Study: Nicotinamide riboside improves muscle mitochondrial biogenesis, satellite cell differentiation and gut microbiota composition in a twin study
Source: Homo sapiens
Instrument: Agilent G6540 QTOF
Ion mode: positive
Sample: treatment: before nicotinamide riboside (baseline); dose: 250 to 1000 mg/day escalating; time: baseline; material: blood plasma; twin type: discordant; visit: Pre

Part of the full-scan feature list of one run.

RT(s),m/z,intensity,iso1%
717,288.254,4.6e2,-
717,311.189,4.2e2,-
717,225.154,4.0e2,-
718,138.102,6.3e2,-
718,210.161,4.9e2,-
718,211.142,4.6e2,-
718,255.206,4.2e2,-
719,211.169,6.2e2,-
719,225.125,5.2e2,-
719,244.263,5.1e2,-
719,167.116,4.8e2,-
719,111.091,5.2e2,-
719,294.208,4.0e2,-
720,213.142,7.4e2,-
720,347.314,6.7e2,-
720,195.187,6.1e2,-
720,364.305,5.5e2,-
720,196.149,5.3e2,-
720,200.163,4.9e2,-
720,150.076,4.7e2,-
720,169.088,4.1e2,-
720,169.131,4.0e2,-
720,313.332,4.3e2,-
720,165.109,3.9e2,-
721,496.344,4.4e2,-
722,243.207,9.0e2,-
722,152.116,7.6e2,-
722,440.374,7.4e2,-
722,319.285,6.4e2,-
722,354.336,6.4e2,-
722,201.103,5.1e2,-
722,364.140,5.0e2,-
722,407.336,4.9e2,-
722,184.144,4.7e2,-
722,528.435,4.6e2,-
722,115.085,4.5e2,-
723,300.201,6.4e2,-
723,74.096,5.6e2,-
723,349.294,4.8e2,-
723,343.293,4.6e2,-
723,126.055,4.0e2,-
724,155.121,5.2e2,-
725,227.174,1.8e3,-
725,283.174,6.9e2,-
725,396.358,4.9e2,-
725,147.055,4.8e2,-
725,153.101,4.3e2,-
725,367.376,4.1e2,-
725,358.092,1.2e3,-
725,199.128,1.2e3,-
725,385.347,7.2e2,-
725,410.345,6.3e2,-
725,124.039,4.8e2,-
725,200.165,4.8e2,-
726,294.252,4.4e2,-
726,272.229,4.1e2,-
727,125.090,1.3e3,-
727,216.196,6.7e2,-
727,169.086,6.5e2,-
727,172.097,4.7e2,-
727,256.178,4.6e2,-
727,176.144,7.6e2,-
727,528.425,4.6e2,-
727,149.024,4.0e2,-
728,290.285,7.7e2,-
728,347.318,4.2e2,-
728,421.349,3.9e2,-
728,645.498,4.9e2,-
728,252.206,4.2e2,-
729,297.244,4.9e2,-
729,211.086,4.7e2,-
729,197.129,4.5e2,-
730,337.325,9.6e2,-
730,224.129,8.1e2,-
730,394.163,7.5e2,-
730,454.376,6.4e2,-
730,470.391,4.8e2,-
730,388.256,4.0e2,-
730,365.347,7.3e2,-
730,211.173,5.0e2,-
730,383.400,4.8e2,-
730,382.339,4.8e2,-
730,392.290,4.2e2,-
730,173.129,4.0e2,-
731,251.185,7.3e2,-
731,659.512,6.9e2,-
731,138.102,6.1e2,-
731,251.152,5.7e2,-
731,347.313,4.6e2,-
731,133.076,6.0e2,-
731,394.313,5.7e2,-
731,200.201,5.4e2,-
731,156.115,5.1e2,-
731,270.280,4.2e2,-
731,366.318,4.0e2,-
732,123.055,6.0e2,-
732,116.070,4.9e2,-
732,174.955,4.8e2,-
732,135.055,4.0e2,-
733,396.332,7.1e2,-
733,172.170,5.2e2,-
733,208.134,4.7e2,-
733,352.321,4.6e2,-
733,703.538,4.4e2,-
733,306.280,4.4e2,-
733,407.336,4.4e2,-
733,563.464,4.1e2,-
733,408.332,6.8e2,-
733,319.282,6.5e2,-
733,277.197,6.2e2,-
733,498.414,4.2e2,-
734,440.378,5.8e2,-
734,126.110,5.5e2,-
734,586.453,4.0e2,-
734,155.121,5.8e2,-
734,89.060,5.4e2,-
734,235.131,4.9e2,-
734,226.121,4.7e2,-
734,256.227,4.3e2,-
734,406.203,4.0e2,-
735,224.132,5.6e2,-
735,410.349,5.6e2,-
736,378.325,1.1e3,-
736,195.185,9.7e2,-
736,313.327,6.6e2,-
736,224.180,5.4e2,-
736,182.137,5.4e2,-
736,454.371,7.5e2,-
736,337.328,6.4e2,-
736,364.308,5.3e2,-
736,272.231,4.9e2,-
736,115.086,4.4e2,-
737,122.055,1.1e3,-
737,334.308,9.2e2,-
737,300.199,5.6e2,-
737,256.172,5.0e2,-
738,183.100,4.7e2,-
738,396.358,4.7e2,-
738,171.101,4.7e2,-
738,392.290,4.3e2,-
738,125.070,4.9e2,-
738,528.428,4.5e2,-
738,170.124,4.4e2,-
739,298.047,4.9e2,-
739,484.402,4.7e2,-
739,216.195,6.5e2,-
739,209.162,6.2e2,-
740,251.155,6.1e2,-
740,200.131,4.4e2,-
741,198.159,8.7e2,-
741,279.162,5.6e2,-
741,184.144,4.8e2,-
741,379.319,4.2e2,-
741,243.137,6.1e2,-
741,181.167,6.0e2,-
741,110.060,4.6e2,-
742,111.092,8.8e2,-
742,297.240,6.1e2,-
742,255.209,4.7e2,-
742,185.164,5.8e2,-
744,344.230,5.9e2,-
744,256.225,4.2e2,-
745,169.131,6.3e2,-
745,294.253,4.0e2,-
746,226.121,5.0e2,-
747,224.129,6.7e2,-
747,174.953,4.5e2,-
747,542.431,4.3e2,-
